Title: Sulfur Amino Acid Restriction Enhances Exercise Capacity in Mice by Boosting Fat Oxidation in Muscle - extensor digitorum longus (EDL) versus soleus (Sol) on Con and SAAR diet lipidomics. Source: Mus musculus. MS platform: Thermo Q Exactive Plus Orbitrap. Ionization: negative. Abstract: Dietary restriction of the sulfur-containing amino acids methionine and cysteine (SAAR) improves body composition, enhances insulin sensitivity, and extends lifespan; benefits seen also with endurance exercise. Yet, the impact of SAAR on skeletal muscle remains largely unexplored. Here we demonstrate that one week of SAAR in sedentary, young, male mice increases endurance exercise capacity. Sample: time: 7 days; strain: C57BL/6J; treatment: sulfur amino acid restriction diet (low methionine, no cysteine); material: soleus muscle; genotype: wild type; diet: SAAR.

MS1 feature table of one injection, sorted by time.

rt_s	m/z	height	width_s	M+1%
941	257.103	2.2e5	13	-
941	337.206	2.2e5	6	-
941	345.156	2.0e5	11	-
941	671.586	2.0e5	21	-
941	701.518	1.9e5	7	-
941	281.176	1.8e5	14	-
941	777.731	1.7e5	13	-
941	283.192	1.7e5	13	-
941	331.140	1.5e5	8	-
941	794.688	1.4e5	10	-
941	239.129	1.4e5	18	-
941	682.609	1.4e5	11	-
941	299.114	1.3e5	8	-
942	669.514	8.2e5	7	37
942	341.109	7.8e5	10	-
942	653.549	7.1e5	8	39
942	499.308	6.8e5	8	-
942	242.176	6.8e5	10	-
942	615.443	6.6e5	8	43
942	626.530	5.7e5	7	-
942	701.614	5.6e5	24	46
942	863.655	5.3e5	13	58
942	832.643	5.2e5	11	-
942	215.093	4.4e5	13	-
942	628.482	4.1e5	10	-
942	249.150	3.7e5	11	-
942	201.113	3.6e5	11	-
942	830.629	3.6e5	10	-
942	215.129	3.5e5	11	-
942	717.573	3.5e5	13	-
942	243.160	3.4e5	13	-
942	271.119	3.2e5	10	-
942	273.135	3.2e5	13	-
942	452.094	3.2e5	6	-
942	243.124	3.1e5	11	-
942	229.145	3.1e5	11	-
942	436.206	3.0e5	10	-
942	257.140	3.0e5	13	-
942	677.681	2.9e5	7	-
942	201.077	2.9e5	10	-
942	955.845	2.9e5	10	-
942	789.735	2.8e5	11	-
942	973.810	2.8e5	8	-
942	661.651	2.7e5	11	-
942	299.187	2.7e5	11	-
942	227.093	2.6e5	13	-
942	315.181	2.5e5	10	-
942	329.161	2.5e5	11	-
942	313.239	2.5e5	14	-
942	287.114	2.3e5	11	-
942	983.876	2.3e5	7	-
942	315.145	2.3e5	13	-
942	828.656	2.2e5	6	-
942	730.617	2.2e5	14	-
942	321.211	2.1e5	7	-
942	287.150	2.1e5	8	-
942	659.551	1.9e5	21	-
942	495.442	1.9e5	43	-
942	343.213	1.9e5	11	-
942	241.145	1.9e5	8	-
942	668.518	1.9e5	8	-
942	693.678	1.8e5	6	-
942	317.161	1.8e5	10	-
942	231.124	1.8e5	8	-
942	696.614	1.8e5	17	-
942	217.108	1.7e5	13	-
942	227.129	1.7e5	11	-
942	962.694	1.7e5	10	-
942	373.187	1.7e5	13	-
942	369.301	1.6e5	13	-
942	201.904	1.6e5	7	-
942	431.229	1.5e5	14	-
942	551.541	1.5e5	43	-
942	357.192	1.5e5	18	-
942	301.166	1.5e5	11	-
942	747.721	1.5e5	31	-
942	331.177	1.5e5	8	-
942	327.145	1.4e5	10	-
942	301.130	1.4e5	8	-
942	910.652	1.3e5	14	-
944	831.663	8.0e5	11	-
944	771.633	7.6e5	7	57
944	745.609	7.4e5	11	-
944	650.573	7.0e5	11	43
944	774.637	5.4e5	17	38
944	784.547	3.9e5	7	-
944	903.632	3.1e5	7	-
944	997.860	2.9e5	15	57
944	259.119	2.8e5	13	-
944	979.743	2.7e5	35	-
944	728.533	2.7e5	8	-
944	846.465	2.5e5	7	-
944	257.176	2.3e5	10	-
944	984.672	2.1e5	6	-
944	327.218	2.0e5	10	-
944	273.098	2.0e5	14	-
944	259.155	1.9e5	10	-
944	763.275	1.8e5	11	-
944	513.324	1.8e5	6	-
944	255.088	1.7e5	12	-
